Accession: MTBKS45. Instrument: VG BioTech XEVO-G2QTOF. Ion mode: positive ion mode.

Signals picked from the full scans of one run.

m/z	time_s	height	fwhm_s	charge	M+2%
171.150	3	3.6e2	1	-	-
145.958	3	3.5e2	1	-	-
159.969	4	4.6e2	1	-	-
145.931	5	4.4e2	2	-	-
142.964	5	4.3e2	1	-	-
118.944	6	4.5e2	2	-	-
158.004	6	3.6e2	3	-	-
163.942	6	5.6e2	2	-	-
159.969	7	5.3e2	5	-	-
142.961	7	4.0e2	2	-	-
184.988	8	3.4e2	1	-	-
139.965	8	5.0e2	4	-	-
163.939	8	4.1e2	1	-	-
182.987	9	5.5e2	3	-	-
145.931	10	4.8e2	2	-	-
163.942	10	4.8e2	2	-	-
142.966	11	3.8e2	1	-	-
182.985	11	5.3e2	1	-	-
117.935	11	4.0e2	1	-	-
142.961	12	3.9e2	2	-	-
156.969	13	3.8e2	1	1	-
184.987	13	4.0e2	4	-	-
182.961	13	4.2e2	1	1	-
159.972	13	3.6e2	1	-	-
145.954	14	3.9e2	5	-	-
145.927	14	3.4e2	1	-	-
143.964	14	3.5e2	1	-	-
118.944	14	3.4e2	2	-	-
142.963	16	3.8e2	1	-	-
158.004	16	3.7e2	1	-	-
118.944	16	4.7e2	1	-	-
145.957	17	3.5e2	2	-	-
142.960	17	4.1e2	2	-	-
163.943	18	5.1e2	2	-	-
159.968	18	4.8e2	1	-	-
159.969	19	4.0e2	1	-	-
154.968	19	4.0e2	1	-	-
145.930	19	4.6e2	4	-	-
145.955	20	3.4e2	2	-	-
96.962	21	5.1e2	3	-	-
118.945	21	3.5e2	1	-	-
163.941	21	5.9e2	4	-	-
97.970	22	4.5e2	2	-	-
156.966	22	4.0e2	1	-	-
139.964	23	4.1e2	2	-	-
159.968	23	5.5e2	2	-	-
171.151	23	3.6e2	1	-	-
96.962	23	5.1e2	3	-	-
145.931	23	4.0e2	1	-	-
142.960	24	3.5e2	1	-	-
279.097	24	4.1e2	1	1	-
163.943	24	6.2e2	2	-	-
158.004	24	4.3e2	1	-	-
117.935	25	5.1e2	1	-	-
118.944	25	4.5e2	1	-	-
145.956	26	4.0e2	1	-	-
143.960	28	8.2e2	6	-	-
145.931	28	6.3e2	1	-	-
171.150	29	3.7e2	1	-	-
159.965	30	3.7e2	1	-	-
182.962	30	3.4e2	1	-	-
139.964	31	3.6e2	7	-	-
145.957	31	3.6e2	2	-	-
163.942	33	5.3e2	3	-	-
118.944	34	4.1e2	4	-	-
156.967	34	3.4e2	2	-	-
159.970	34	4.5e2	0	-	-
184.986	35	3.5e2	0	-	-
182.987	35	5.2e2	5	-	-
184.988	36	3.8e2	1	-	-
97.969	37	5.2e2	3	-	-
145.930	38	4.4e2	2	-	-
158.003	38	4.9e2	2	1	-
142.961	38	3.6e2	4	-	-
96.962	38	5.6e2	3	-	-
117.934	38	4.0e2	2	-	-
182.986	39	5.2e2	3	-	-
184.984	39	4.4e2	1	-	-
97.969	39	5.0e2	3	-	-
145.932	40	4.2e2	1	-	-
118.944	40	3.5e2	2	-	-
139.964	40	4.2e2	2	-	-
219.900	42	4.1e2	1	-	-
152.040	42	5.4e2	0	-	-
247.895	42	3.6e2	1	-	-
126.988	42	4.2e2	1	-	-
414.875	42	3.7e2	1	-	-
147.168	42	5.0e2	1	-	-
230.891	42	6.9e2	2	-	-
134.998	42	4.6e2	1	-	-
112.113	42	5.5e2	3	-	-
171.994	42	3.8e2	1	-	-
200.924	42	3.7e2	1	-	-
445.830	42	3.6e2	1	-	-
399.909	43	4.7e2	0	-	-
429.845	43	6.5e2	1	-	-
573.833	43	5.8e2	1	-	-
590.819	43	4.6e2	1	-	-
462.855	43	4.5e2	1	-	-
658.828	43	4.2e2	1	-	-
